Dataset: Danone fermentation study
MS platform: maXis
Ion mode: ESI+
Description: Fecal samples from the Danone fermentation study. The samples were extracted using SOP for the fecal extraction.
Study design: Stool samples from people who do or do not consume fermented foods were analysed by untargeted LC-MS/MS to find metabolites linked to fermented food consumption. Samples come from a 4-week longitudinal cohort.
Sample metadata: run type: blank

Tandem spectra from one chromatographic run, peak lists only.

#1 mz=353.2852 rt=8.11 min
353.2854 : 100
351.2110 : 1
349.3152 : 2
349.2651 : 1
332.3065 : 4
331.3010 : 19
314.3028 : 1
313.2903 : 5
295.2876 : 1
147.0844 : 1
145.1052 : 1
135.0876 : 1
131.0887 : 3
117.0709 : 1
111.1168 : 1
97.1010 : 1
95.0156 : 2
77.0056 : 2
75.0260 : 2

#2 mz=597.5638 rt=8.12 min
597.5629 : 100
595.5535 : 2
595.4244 : 1
593.5457 : 2
577.4005 : 1
433.2997 : 3
357.8720 : 1
345.2812 : 3
332.3102 : 2
310.3326 : 1
299.0460 : 1
284.3301 : 1
270.2729 : 1
267.2712 : 2
252.9186 : 2
239.0918 : 1
229.9710 : 1
229.1399 : 2
213.0536 : 1
212.9825 : 1
204.1285 : 1
203.1480 : 1
192.9896 : 1
189.1697 : 1
147.0847 : 1
135.0462 : 1
130.1202 : 1
117.0721 : 2
110.1031 : 1
101.0413 : 1
97.0990 : 1
94.9236 : 1
87.0451 : 2
85.0994 : 2

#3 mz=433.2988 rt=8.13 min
433.3005 : 100
431.1676 : 3
408.7584 : 3
380.2982 : 4
352.1833 : 4
351.1872 : 3
301.0986 : 5
297.1143 : 6
283.0867 : 4
281.1129 : 6
269.0871 : 3
267.0891 : 6
249.0010 : 6
248.0115 : 7
247.0128 : 18
233.9936 : 5
232.9963 : 10
231.0143 : 13
230.0004 : 11
229.0016 : 20
218.0040 : 3
216.9900 : 5
215.9907 : 4
214.9880 : 17
214.0064 : 7
213.0070 : 21
199.9908 : 3
198.9910 : 13
198.0115 : 4
197.0124 : 24
194.9974 : 7
181.0008 : 4
180.9781 : 8
179.0004 : 6
164.9875 : 7
162.9688 : 3

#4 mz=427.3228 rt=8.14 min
425.3116 : 23
425.2601 : 19
425.2258 : 65
411.2676 : 26
409.1746 : 16
402.2232 : 14
398.2283 : 13
397.2120 : 17
395.2953 : 21
385.2346 : 24
385.1360 : 16
379.2256 : 20
372.2704 : 18
371.2520 : 100
367.2696 : 15
361.2153 : 18
355.2685 : 19
353.2588 : 17
344.2003 : 14
241.1310 : 12
238.2178 : 13
228.1116 : 12
226.1314 : 16
223.0936 : 15
215.1048 : 17
204.0431 : 48
199.0753 : 21
191.0259 : 15
190.0259 : 18
186.0630 : 25
173.0537 : 14
172.0441 : 17
158.9870 : 13
155.1481 : 14
141.0354 : 12
114.0101 : 15

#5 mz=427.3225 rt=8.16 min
427.3201 : 100
425.2901 : 6
425.2075 : 7
411.2807 : 5
410.3165 : 6
397.2229 : 5
387.2922 : 5
379.2167 : 4
377.2426 : 6
372.2517 : 4
371.2528 : 15
367.2560 : 7
357.2532 : 5
356.2636 : 5
355.2646 : 6
353.2496 : 4
337.2517 : 6
326.2379 : 5
315.1984 : 4
273.0974 : 6
269.0886 : 4
259.2141 : 4
229.1565 : 5
221.2029 : 5
205.1163 : 4
196.9220 : 5
185.0597 : 8
161.1338 : 6
158.9505 : 4
156.0239 : 5
149.1333 : 4
149.0457 : 5
132.9966 : 4
118.9788 : 5
99.0437 : 6
78.9874 : 4

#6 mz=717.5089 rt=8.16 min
715.6973 : 11
715.5342 : 16
715.4818 : 18
714.5233 : 12
646.3810 : 13
545.3762 : 12
512.7424 : 13
487.3238 : 12
447.3038 : 12
407.2936 : 23
386.1971 : 12
385.2737 : 27
349.2630 : 20
331.2092 : 15
319.2592 : 11
302.2254 : 17
299.7370 : 19
293.2478 : 14
273.1858 : 27
251.1868 : 14
244.1696 : 40
215.1459 : 52
196.9969 : 12
186.1272 : 39
175.1343 : 74
175.1028 : 17
137.1038 : 12
131.0334 : 18
117.0908 : 100
115.0790 : 15
101.0984 : 23
99.0790 : 22
81.0313 : 26

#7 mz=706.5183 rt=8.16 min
704.6417 : 8
704.5150 : 9
704.4499 : 6
703.6155 : 21
620.4519 : 9
525.4114 : 11
524.9155 : 17
524.4146 : 19
484.3262 : 6
386.3294 : 7
385.3281 : 9
379.3202 : 11
378.7813 : 7
377.2928 : 8
371.0916 : 6
366.1319 : 12
365.1328 : 23
353.2830 : 12
349.2591 : 7
337.1056 : 9
320.2342 : 10
291.2119 : 18
272.1983 : 7
267.0094 : 7
262.2001 : 16
233.1753 : 57
204.1548 : 30
194.9982 : 7
183.1623 : 6
175.1330 : 100
146.1128 : 18
145.1050 : 6
133.0802 : 9
118.0944 : 8
117.0906 : 82
115.0737 : 14

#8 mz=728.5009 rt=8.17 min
728.4980 : 100
726.7115 : 2
726.5403 : 9
726.0176 : 12
725.8873 : 2
725.6110 : 2
725.5345 : 4
725.0890 : 2
724.6104 : 2
717.5116 : 2
709.5475 : 2
707.5576 : 3
705.5974 : 2
650.7948 : 2
524.9017 : 2
447.3005 : 3
395.3111 : 2
337.1120 : 3
311.2151 : 2
300.8347 : 2
295.8528 : 2
274.9418 : 2
273.1836 : 5
233.1746 : 5
215.1449 : 5
186.1246 : 2
175.1263 : 3
166.1251 : 2
135.1017 : 2
124.0851 : 2
117.0899 : 5
87.0452 : 2
81.0279 : 2

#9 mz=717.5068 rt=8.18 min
715.4711 : 7
679.4681 : 15
474.0479 : 7
387.2837 : 7
385.2783 : 8
360.2531 : 9
331.7311 : 6
302.2117 : 15
291.2168 : 19
273.1919 : 17
255.0662 : 8
244.9138 : 6
244.1668 : 32
244.1220 : 6
234.1747 : 6
233.1733 : 33
215.1461 : 28
215.1196 : 9
215.0991 : 7
211.0946 : 9
186.1263 : 36
175.1326 : 38
157.1044 : 9
131.0391 : 14
118.0982 : 7
117.0920 : 100
115.0746 : 18
99.0796 : 10
81.0299 : 19

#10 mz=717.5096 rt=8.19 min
717.5102 : 13
715.4750 : 8
714.5530 : 7
713.5227 : 6
681.5897 : 6
674.5086 : 7
418.2888 : 6
407.3103 : 8
365.1336 : 11
349.2564 : 9
331.2372 : 8
331.2067 : 6
313.1945 : 10
302.2049 : 9
299.7330 : 16
291.2197 : 12
291.1967 : 8
282.1912 : 9
244.1670 : 15
242.1962 : 7
233.1732 : 30
215.1463 : 41
204.1546 : 7
186.1223 : 21
181.0416 : 6
176.1362 : 14
175.1339 : 44
118.0934 : 18
117.0909 : 100
115.0763 : 12
101.0971 : 8
84.0519 : 6

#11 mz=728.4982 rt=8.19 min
728.4980 : 100
726.5247 : 16
726.0202 : 23
725.5044 : 2
725.0299 : 2
718.0172 : 3
717.9844 : 2
717.5000 : 3
685.4202 : 2
525.2551 : 2
524.4142 : 2
447.3102 : 3
431.2425 : 2
337.1039 : 3
302.7158 : 3
293.2188 : 2
291.2133 : 3
266.1390 : 2
255.1545 : 2
244.1664 : 3
233.1735 : 5
232.8461 : 2
215.0507 : 2
213.1596 : 2
204.1555 : 2
186.1238 : 7
176.1330 : 2
175.1329 : 9
117.0893 : 11
115.0751 : 2
81.0299 : 4

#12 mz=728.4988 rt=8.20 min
728.4971 : 100
726.5208 : 10
726.0219 : 23
725.5898 : 2
725.4977 : 3
724.5959 : 2
718.0149 : 4
717.5085 : 4
593.5598 : 2
513.3587 : 3
447.2856 : 3
390.2788 : 2
337.1060 : 7
302.2069 : 4
291.2149 : 6
274.9409 : 2
273.1921 : 4
265.1907 : 2
233.1757 : 4
215.1461 : 5
203.1367 : 2
195.1527 : 3
186.1262 : 4
175.1311 : 10
117.0905 : 10
115.0759 : 3
99.0796 : 2
87.0429 : 3
81.0301 : 3

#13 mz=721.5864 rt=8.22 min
721.5869 : 100
719.5089 : 4
719.0286 : 2
716.4846 : 2
679.4407 : 3
663.2343 : 2
558.3049 : 2
506.3407 : 2
463.2626 : 3
456.8999 : 2
405.2818 : 2
402.3566 : 2
367.8011 : 2
350.2647 : 2
332.7336 : 2
331.2299 : 3
280.9106 : 2
273.1813 : 2
271.1385 : 2
244.1649 : 2
239.1427 : 2
233.1732 : 5
195.1501 : 4
186.1268 : 2
175.1334 : 6
167.0283 : 2
157.1036 : 2
117.0931 : 3
115.0754 : 3
99.0818 : 3

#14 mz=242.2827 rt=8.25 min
242.2858 : 100
223.1753 : 2
207.0986 : 1
187.1505 : 2
141.1573 : 2
116.9713 : 2
85.1015 : 14

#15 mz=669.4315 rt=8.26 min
669.4351 : 100
667.9124 : 3
667.4557 : 32
666.9460 : 27
648.3430 : 3
646.9312 : 3
603.4232 : 6
573.3617 : 4
476.2961 : 3
473.8605 : 3
419.3616 : 3
417.2375 : 3
409.2708 : 3
395.2617 : 3
368.2873 : 4
337.1070 : 7
329.2974 : 4
316.2051 : 3
281.1926 : 4
273.1796 : 3
272.2654 : 3
267.1675 : 3
263.1466 : 3
259.1659 : 3
229.1325 : 3
203.1295 : 7
200.1228 : 5
154.0059 : 3
87.0440 : 13
81.0319 : 3

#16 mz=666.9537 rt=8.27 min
666.9553 : 100
664.9840 : 13
664.4625 : 13
603.5388 : 6
600.4602 : 5
566.4098 : 6
417.2497 : 7
360.3419 : 6
357.1889 : 6
337.1012 : 5
321.2297 : 6
316.1936 : 6
315.1853 : 7
281.1814 : 5
231.0652 : 8
229.1415 : 15
226.1192 : 8
203.1284 : 16
200.1204 : 11
180.9230 : 5
178.1114 : 5
171.0024 : 6
155.8424 : 6
145.0878 : 9
87.0432 : 77
81.0310 : 22

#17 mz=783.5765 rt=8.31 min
414.2684 : 12
413.2668 : 51
395.3087 : 4
394.3006 : 27
393.2979 : 100
301.1393 : 4

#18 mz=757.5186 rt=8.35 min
757.5188 : 100
755.5430 : 20
755.0420 : 24
754.0449 : 1
747.0246 : 1
746.5224 : 3
737.5021 : 2
641.5016 : 2
473.3180 : 2
447.2892 : 2
413.2745 : 2
367.3214 : 4
366.1348 : 3
365.1356 : 20
313.2028 : 2
302.2080 : 2
291.2166 : 2
285.2861 : 2
273.1955 : 1
255.1539 : 3
244.1671 : 2
233.1724 : 3
215.1469 : 2
195.1554 : 1
186.1249 : 5
175.1356 : 4
157.1032 : 1
117.0896 : 6
81.0329 : 3

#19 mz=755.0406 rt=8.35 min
755.0395 : 100
753.0749 : 7
752.5583 : 23
752.4943 : 6
747.0323 : 6
746.5198 : 9
744.0458 : 7
735.5046 : 6
563.3881 : 8
531.3861 : 8
503.3180 : 8
367.3332 : 7
366.7779 : 6
366.1373 : 12
365.1349 : 48
331.7339 : 11
331.2231 : 10
302.7137 : 8
273.1816 : 17
244.1611 : 8
233.1729 : 24
186.1205 : 13
175.1341 : 33
117.0910 : 43
99.0786 : 7

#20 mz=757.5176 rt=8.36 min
757.5200 : 100
755.5419 : 14
755.4402 : 2
755.0418 : 18
752.2006 : 1
747.0252 : 1
746.5179 : 4
615.4630 : 1
563.3830 : 2
563.3499 : 1
503.2986 : 1
429.2808 : 1
367.1474 : 1
366.1405 : 3
365.1334 : 10
337.1003 : 1
311.2399 : 1
302.2065 : 4
273.1840 : 3
244.1691 : 3
233.1767 : 4
215.1430 : 4
186.1239 : 3
175.1326 : 6
118.0880 : 1
117.0906 : 13
81.0316 : 1

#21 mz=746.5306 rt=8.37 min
744.8369 : 13
744.5582 : 8
743.5189 : 20
737.4861 : 10
630.9492 : 7
621.4144 : 9
545.3586 : 10
487.3268 : 8
447.2911 : 10
444.8372 : 7
407.2963 : 8
389.2822 : 10
365.1278 : 6
349.2603 : 8
331.2102 : 14
313.2048 : 6
302.2002 : 8
302.1194 : 7
293.7051 : 9
292.2134 : 9
291.2133 : 6
273.1833 : 19
270.7126 : 7
244.1687 : 13
234.1729 : 7
233.1785 : 39
215.1410 : 40
186.1250 : 24
175.1327 : 71
118.0936 : 7
117.0909 : 100
111.0798 : 8
99.0791 : 13
81.0303 : 22

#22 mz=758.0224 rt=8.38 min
758.0193 : 100
756.5063 : 7
756.0455 : 10
755.9828 : 2
755.5421 : 27
755.0397 : 16
747.0292 : 4
737.5020 : 1
699.9113 : 1
680.4659 : 1
563.3759 : 2
505.3153 : 1
447.3200 : 3
429.2807 : 2
414.2599 : 1
366.1429 : 2
365.1411 : 9
338.1088 : 2
337.1076 : 2
302.2115 : 2
293.2021 : 1
291.2170 : 2
273.1863 : 4
244.2401 : 1
234.1777 : 1
233.1722 : 2
186.1239 : 6
175.1336 : 6
157.1036 : 2
117.0908 : 9
101.0956 : 2
99.0797 : 2
81.0319 : 2

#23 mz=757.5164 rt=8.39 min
757.5192 : 100
755.6953 : 1
755.5461 : 20
755.0389 : 19
754.5350 : 3
754.0304 : 3
752.9981 : 1
747.0255 : 2
746.5232 : 2
717.2797 : 1
680.4489 : 1
679.4594 : 1
476.3360 : 2
389.2700 : 2
371.2453 : 1
365.1283 : 4
360.2456 : 2
349.2640 : 1
337.1088 : 1
331.2269 : 2
313.1965 : 1
291.2211 : 2
273.1865 : 3
262.0543 : 1
244.1715 : 3
233.1792 : 3
215.1437 : 5
186.1231 : 2
175.1304 : 4
117.0918 : 8

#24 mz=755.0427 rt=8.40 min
755.0428 : 100
753.0865 : 21
752.5637 : 26
752.4933 : 10
751.5497 : 15
747.0302 : 16
746.5152 : 18
710.4797 : 10
661.4458 : 9
487.3194 : 10
447.2942 : 29
389.2571 : 24
366.1461 : 9
365.1384 : 35
337.1074 : 16
302.2090 : 16
233.1766 : 29
175.1327 : 27
137.0946 : 9
135.0950 : 11
117.0892 : 84
99.0776 : 27

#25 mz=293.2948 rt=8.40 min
293.2948 : 100
288.8973 : 4
288.8640 : 3
275.2261 : 5
259.2421 : 5
184.0515 : 7
164.9985 : 3
151.1067 : 4
105.0680 : 5
97.0990 : 5
84.0919 : 5

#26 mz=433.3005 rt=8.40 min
433.2979 : 100
431.1890 : 3
417.1855 : 2
316.1038 : 3
303.0952 : 2
301.0948 : 12
285.1037 : 3
281.1086 : 4
268.0978 : 5
267.0888 : 4
249.0078 : 6
248.0131 : 5
247.0108 : 14
234.9935 : 4
232.9944 : 10
231.0099 : 5
230.0006 : 3
229.0016 : 23
216.9985 : 11
215.0151 : 4
214.9884 : 13
213.0074 : 29
211.9927 : 2
210.9934 : 9
198.9944 : 6
198.0088 : 8
197.0111 : 16
196.9750 : 6
195.9956 : 2
194.9953 : 17
182.9910 : 3
182.0984 : 2
180.9827 : 8
179.0013 : 5
111.0420 : 2
95.0878 : 3

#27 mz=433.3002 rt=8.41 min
433.2991 : 100
431.2980 : 5
415.2329 : 3
302.0970 : 4
301.0952 : 3
283.0883 : 6
281.1074 : 5
269.0926 : 4
267.0876 : 7
264.0001 : 3
248.9924 : 4
248.0146 : 7
247.0135 : 15
245.1129 : 3
232.9987 : 8
232.0143 : 6
231.0183 : 12
230.9926 : 5
230.0015 : 7
229.0017 : 38
218.9785 : 5
217.0001 : 13
215.9873 : 6
214.9848 : 19
214.0000 : 5
213.0078 : 30
211.9869 : 4
210.9930 : 5
198.9915 : 19
197.0101 : 29
195.9985 : 6
194.9930 : 9
182.9971 : 5
180.9803 : 5
178.9973 : 3
171.0165 : 4

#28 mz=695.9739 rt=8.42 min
695.9749 : 100
694.4614 : 12
693.9971 : 29
693.6083 : 7
693.5029 : 38
693.4272 : 8
692.5439 : 8
692.4698 : 7
675.9592 : 8
632.4764 : 6
534.3366 : 6
524.4742 : 6
443.2841 : 6
359.2130 : 6
337.1003 : 14
287.1841 : 9
261.1728 : 7
258.1591 : 13
241.1112 : 6
229.1392 : 9
203.1271 : 30
200.1232 : 22
175.1340 : 19
117.0903 : 9
87.0439 : 80
81.0312 : 9

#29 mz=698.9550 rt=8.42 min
698.9551 : 100
696.9764 : 28
696.4765 : 47
695.9708 : 45
695.1091 : 3
680.1863 : 3
676.2242 : 3
675.9648 : 3
675.4384 : 5
619.4138 : 3
446.1210 : 3
445.1185 : 5
429.0966 : 3
371.0989 : 7
359.2482 : 3
355.0706 : 6
354.9968 : 3
337.1006 : 3
299.0623 : 6
287.1839 : 12
285.0142 : 7
261.1716 : 3
258.1629 : 3
229.1445 : 5
225.0494 : 6
203.1274 : 4
200.1236 : 4
145.0879 : 4
139.0638 : 3
87.0424 : 28
81.0312 : 6

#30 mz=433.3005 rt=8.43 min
433.3011 : 100
415.3539 : 3
301.0959 : 5
297.0831 : 6
283.0828 : 15
282.1055 : 6
281.1057 : 12
268.0925 : 7
267.0862 : 13
248.0062 : 4
247.0104 : 29
234.9991 : 3
233.9990 : 4
232.9953 : 11
231.0177 : 20
230.9959 : 10
229.0014 : 56
220.9771 : 3
217.0042 : 6
215.9942 : 4
214.9858 : 21
214.0042 : 10
213.0067 : 47
211.0001 : 5
210.9826 : 4
200.9878 : 4
199.9905 : 4
198.9928 : 18
197.0116 : 37
196.9751 : 6
195.9947 : 7
194.9960 : 15
182.9807 : 5
180.9832 : 4
179.0047 : 7
164.9785 : 4
